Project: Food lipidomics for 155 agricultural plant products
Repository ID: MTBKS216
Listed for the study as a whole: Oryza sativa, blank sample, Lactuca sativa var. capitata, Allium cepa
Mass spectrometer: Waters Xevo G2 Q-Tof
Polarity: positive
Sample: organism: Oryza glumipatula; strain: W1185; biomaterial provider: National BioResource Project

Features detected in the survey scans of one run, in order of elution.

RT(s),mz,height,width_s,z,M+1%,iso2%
841,201.113,1.1e3,11,-,-,-
841,283.157,6.0e2,3,-,-,-
841,209.119,1.2e3,18,-,-,-
841,139.049,1.1e3,2,-,-,-
841,272.151,7.6e2,2,-,-,-
841,283.150,6.2e2,3,-,-,-
842,139.076,1.3e3,1,-,-,-
842,274.160,8.8e2,2,-,-,-
842,267.158,8.4e2,3,-,-,-
842,179.108,6.9e2,3,-,-,-
842,187.092,6.0e2,2,-,-,-
842,262.166,8.3e2,5,-,-,-
842,311.183,7.2e2,3,-,-,-
842,228.199,1.4e3,5,-,-,-
842,170.132,1.4e3,2,-,-,-
842,245.132,1.1e3,2,-,-,-
842,188.960,1.1e3,2,-,-,-
842,309.168,9.7e2,1,-,-,-
842,225.148,7.1e2,2,-,-,-
843,111.079,1.2e3,2,-,-,-
843,195.126,1.1e3,2,-,-,-
843,195.099,8.2e2,3,-,-,-
843,201.111,7.7e2,2,-,-,-
843,269.143,7.7e2,2,-,-,-
843,155.068,6.8e2,3,-,-,-
843,251.130,6.7e2,5,-,-,-
843,109.067,6.2e2,2,-,-,-
843,239.128,9.8e2,2,-,-,-
843,181.123,9.4e2,4,-,-,-
843,195.139,9.1e2,11,-,-,-
843,211.098,7.6e2,4,-,-,-
843,255.196,7.2e2,4,-,-,-
843,287.151,6.3e2,3,-,-,-
844,213.113,1.6e3,6,-,-,-
844,318.194,9.8e2,1,-,-,-
844,304.179,7.7e2,7,-,-,-
844,149.026,7.2e2,7,-,-,-
844,256.158,8.3e2,4,-,-,-
844,183.136,7.5e2,3,-,-,-
844,237.145,7.0e2,1,-,-,-
844,279.162,9.5e2,2,-,-,-
844,241.138,6.5e2,3,-,-,-
844,229.144,1.5e3,8,-,-,-
844,190.959,1.1e3,8,-,-,-
844,205.071,1.1e3,2,-,-,-
844,185.081,7.5e2,6,-,-,-
844,197.152,7.5e2,2,-,-,-
844,243.126,6.8e2,4,-,-,-
845,171.149,1.1e3,5,-,-,-
845,251.184,8.3e2,5,-,-,-
845,253.142,6.9e2,2,-,-,-
845,269.134,6.1e2,1,-,-,-
845,171.133,6.9e2,2,-,-,-
845,139.052,1.1e3,3,-,-,-
845,193.126,7.0e2,2,-,-,-
845,115.077,7.9e2,7,-,-,-
846,171.145,1.3e3,3,-,-,-
846,288.178,1.1e3,4,-,-,-
846,179.107,9.2e2,4,-,-,-
846,197.115,9.0e2,1,-,-,-
846,225.107,7.6e2,2,-,-,-
846,255.122,1.1e3,2,-,-,-
846,269.140,1.1e3,3,-,-,-
846,185.117,1.0e3,17,-,-,-
846,295.187,7.9e2,2,-,-,-
846,256.153,7.2e2,1,-,-,-
846,271.153,6.1e2,7,-,-,-
846,260.152,1.1e3,2,-,-,-
846,246.171,9.7e2,9,-,-,-
846,111.045,7.9e2,2,-,-,-
847,188.958,1.4e3,9,-,-,-
847,139.049,9.3e2,2,-,-,-
847,245.143,8.6e2,2,-,-,-
847,190.960,1.0e3,3,-,-,-
847,237.150,8.5e2,4,-,-,-
847,213.147,7.6e2,3,-,-,-
847,258.127,6.1e2,2,-,-,-
848,255.160,1.4e3,4,-,-,-
848,129.101,8.6e2,2,-,-,-
848,139.079,7.9e2,3,-,-,-
848,243.125,7.3e2,3,-,-,-
848,251.187,8.2e2,3,-,-,-
848,260.147,1.2e3,2,-,-,-
848,391.282,1.0e3,7,-,-,-
848,193.121,7.2e2,3,-,-,-
848,234.134,7.0e2,2,-,-,-
849,223.132,6.4e2,3,-,-,-
849,271.189,8.5e2,1,-,-,-
849,190.958,1.4e3,11,-,-,-
849,171.152,1.2e3,3,-,-,-
849,325.202,8.3e2,2,-,-,-
849,227.201,7.8e2,17,-,-,-
849,283.150,6.1e2,2,-,-,-
849,209.115,1.1e3,5,-,-,-
849,119.091,8.0e2,2,-,-,-
849,258.123,6.4e2,3,-,-,-
849,197.152,6.3e2,6,-,-,-
850,188.962,9.8e2,2,-,-,-
850,269.137,7.7e2,3,-,-,-
850,199.175,6.3e2,3,-,-,-
850,228.196,1.5e3,12,-,-,-
850,274.163,9.1e2,1,-,-,-
850,157.087,1.4e3,7,-,-,-
850,239.129,7.5e2,4,-,-,-
850,171.104,6.9e2,2,-,-,-
850,281.132,6.3e2,1,-,-,-
850,157.084,1.3e3,3,-,-,-
851,260.152,1.0e3,1,-,-,-
851,257.141,7.3e2,2,-,-,-
851,225.113,1.0e3,6,-,-,-
851,199.098,8.8e2,5,-,-,-
851,111.081,7.2e2,3,-,-,-
851,215.130,9.1e2,3,-,-,-
851,262.169,7.2e2,2,-,-,-
851,129.100,6.9e2,3,-,-,-
851,217.109,6.6e2,1,-,-,-
852,213.152,7.4e2,2,-,-,-
852,228.125,6.0e2,4,-,-,-
852,229.142,1.3e3,11,-,-,-
852,181.086,6.3e2,5,-,-,-
852,271.157,6.0e2,3,-,-,-
852,269.133,9.5e2,4,-,-,-
852,185.083,7.8e2,3,-,-,-
852,151.095,7.3e2,2,-,-,-
852,211.101,6.5e2,2,-,-,-
852,139.075,6.4e2,1,-,-,-
853,279.160,1.2e3,1,-,-,-
853,304.175,1.0e3,2,-,-,-
853,311.186,6.2e2,4,-,-,-
853,217.118,6.0e2,2,-,-,-
853,243.124,6.4e2,7,-,-,-
853,115.075,1.0e3,4,-,-,-
854,171.148,9.0e2,2,-,-,-
854,223.133,7.7e2,7,-,-,-
854,239.130,7.5e2,9,-,-,-
854,260.150,1.0e3,3,-,-,-
854,269.254,7.3e2,1,-,-,-
854,137.101,6.5e2,1,-,-,-
854,260.155,6.6e2,2,-,-,-
854,195.121,6.1e2,7,-,-,-
854,181.089,6.1e2,6,-,-,-
855,245.138,1.0e3,2,-,-,-
855,279.157,8.5e2,2,-,-,-
855,253.181,6.7e2,3,-,-,-
855,197.120,9.9e2,3,-,-,-
855,141.093,7.9e2,2,-,-,-
855,211.098,7.1e2,3,-,-,-
855,109.065,6.9e2,2,-,-,-
856,253.144,8.0e2,3,-,-,-
856,187.099,7.9e2,7,-,-,-
856,195.103,7.4e2,5,-,-,-
856,171.150,1.1e3,3,-,-,-
856,246.170,9.9e2,5,-,-,-
856,207.137,9.2e2,3,-,-,-
856,209.116,9.2e2,3,-,-,-
856,225.185,6.5e2,1,-,-,-
856,141.089,6.0e2,2,-,-,-
856,225.113,1.1e3,3,-,-,-
856,213.151,6.4e2,3,-,-,-
856,237.149,6.2e2,3,-,-,-
856,255.196,6.0e2,3,-,-,-
857,241.142,7.9e2,2,-,-,-
857,129.097,6.3e2,2,-,-,-
857,130.162,6.2e2,2,-,-,-
857,115.078,6.0e2,6,-,-,-
857,288.181,1.2e3,12,-,-,-
857,244.156,1.1e3,7,-,-,-
857,267.155,9.7e2,4,-,-,-
857,129.103,8.0e2,4,-,-,-
857,225.121,6.8e2,2,-,-,-
857,255.158,1.6e3,7,-,-,-
857,279.164,1.1e3,3,-,-,-
857,271.155,7.4e2,3,-,-,-
857,185.081,7.2e2,4,-,-,-
857,121.101,6.0e2,10,-,-,-
857,171.154,9.5e2,1,-,-,-
857,171.103,9.4e2,7,-,-,-
857,211.095,7.6e2,1,-,-,-
857,295.191,6.8e2,2,-,-,-
857,235.130,6.0e2,4,-,-,-
858,123.078,1.3e3,2,-,-,-
858,193.122,7.1e2,6,-,-,-
858,217.112,6.4e2,6,-,-,-
859,269.138,8.6e2,5,-,-,-
859,318.193,6.2e2,5,-,-,-
859,272.186,6.1e2,4,-,-,-
859,213.148,1.2e3,3,-,-,-
859,245.137,7.8e2,3,-,-,-
859,225.147,7.2e2,5,-,-,-
859,253.175,7.8e2,2,-,-,-
859,269.243,7.1e2,2,-,-,-
859,139.079,7.0e2,1,-,-,-
860,253.140,6.1e2,2,-,-,-
860,256.160,7.1e2,2,-,-,-
860,153.092,1.1e3,3,-,-,-
860,225.108,8.6e2,4,-,-,-
860,127.076,6.4e2,3,-,-,-
860,218.142,6.2e2,6,-,-,-
860,225.113,1.3e3,4,-,-,-
860,279.155,1.1e3,5,-,-,-
860,209.124,1.1e3,1,-,-,-
860,251.182,9.1e2,2,-,-,-
861,185.081,1.2e3,1,-,-,-
861,316.174,9.6e2,1,-,-,-
861,167.107,1.9e3,6,-,-,-
861,246.167,8.2e2,6,-,-,-
861,253.143,1.1e3,2,-,-,-
861,262.165,1.0e3,12,-,-,-
861,229.147,9.5e2,2,-,-,-
861,255.122,8.2e2,5,-,-,-
861,229.139,1.4e3,2,-,-,-
861,213.113,1.1e3,7,-,-,-
861,139.051,1.0e3,12,-,-,-
861,211.095,1.0e3,1,-,-,-
861,155.071,7.6e2,3,-,-,-
861,182.191,6.9e2,1,-,-,-
862,263.162,8.2e2,2,-,-,-
862,241.145,7.8e2,2,-,-,-
862,269.173,7.6e2,2,-,-,-
862,165.092,1.0e3,1,-,-,-
862,137.097,8.9e2,1,-,-,-
862,267.156,8.1e2,3,-,-,-
862,183.137,7.5e2,2,-,-,-
862,197.153,6.6e2,3,-,-,-
863,190.957,1.3e3,4,-,-,-
863,171.101,1.1e3,4,-,-,-
863,260.150,1.1e3,7,-,-,-
863,302.195,7.2e2,1,-,-,-
863,234.135,7.0e2,3,-,-,-
863,257.135,6.9e2,2,-,-,-
863,295.155,6.5e2,2,-,-,-
863,201.113,9.0e2,4,-,-,-
863,187.095,7.1e2,4,-,-,-
863,267.115,6.0e2,3,-,-,-
864,197.116,1.2e3,6,-,-,-
864,171.149,1.1e3,10,-,-,-
864,179.106,7.8e2,6,-,-,-
864,129.105,6.3e2,2,-,-,-
864,209.117,1.1e3,5,-,-,-
864,279.156,1.0e3,2,-,-,-
864,285.164,6.9e2,3,-,-,-
864,170.090,6.1e2,4,-,-,-
865,269.137,8.4e2,4,-,-,-
865,391.279,7.8e2,5,-,-,-
865,137.094,6.0e2,3,-,-,-
865,225.144,1.2e3,2,-,-,-
865,251.129,8.1e2,4,-,-,-
865,123.082,1.5e3,10,-,-,-
865,184.100,7.5e2,1,-,-,-
865,239.154,6.4e2,3,-,-,-
865,170.132,1.7e3,3,-,-,-
865,153.090,6.7e2,1,-,-,-
866,246.170,1.3e3,3,-,-,-
866,193.124,8.0e2,2,-,-,-
866,251.188,6.6e2,1,-,-,-
866,195.102,6.5e2,5,-,-,-
866,279.157,1.1e3,2,-,-,-
866,269.174,7.4e2,4,-,-,-
867,302.202,6.1e2,2,-,-,-
867,288.181,1.1e3,4,-,-,-
867,139.046,7.3e2,5,-,-,-
867,111.081,7.2e2,3,-,-,-
867,283.156,7.0e2,3,-,-,-
867,257.138,6.5e2,3,-,-,-
867,153.094,6.3e2,1,-,-,-
867,251.123,6.0e2,5,-,-,-
867,171.099,1.2e3,2,-,-,-
867,225.109,1.0e3,2,-,-,-
867,185.078,8.9e2,1,-,-,-
867,269.246,6.0e2,3,1,29,-
867,199.134,9.3e2,2,-,-,-
867,209.153,8.1e2,2,-,-,-
867,209.111,7.6e2,2,-,-,-
867,271.152,6.9e2,2,-,-,-
868,195.134,7.7e2,2,-,-,-
869,129.102,8.8e2,7,-,-,-
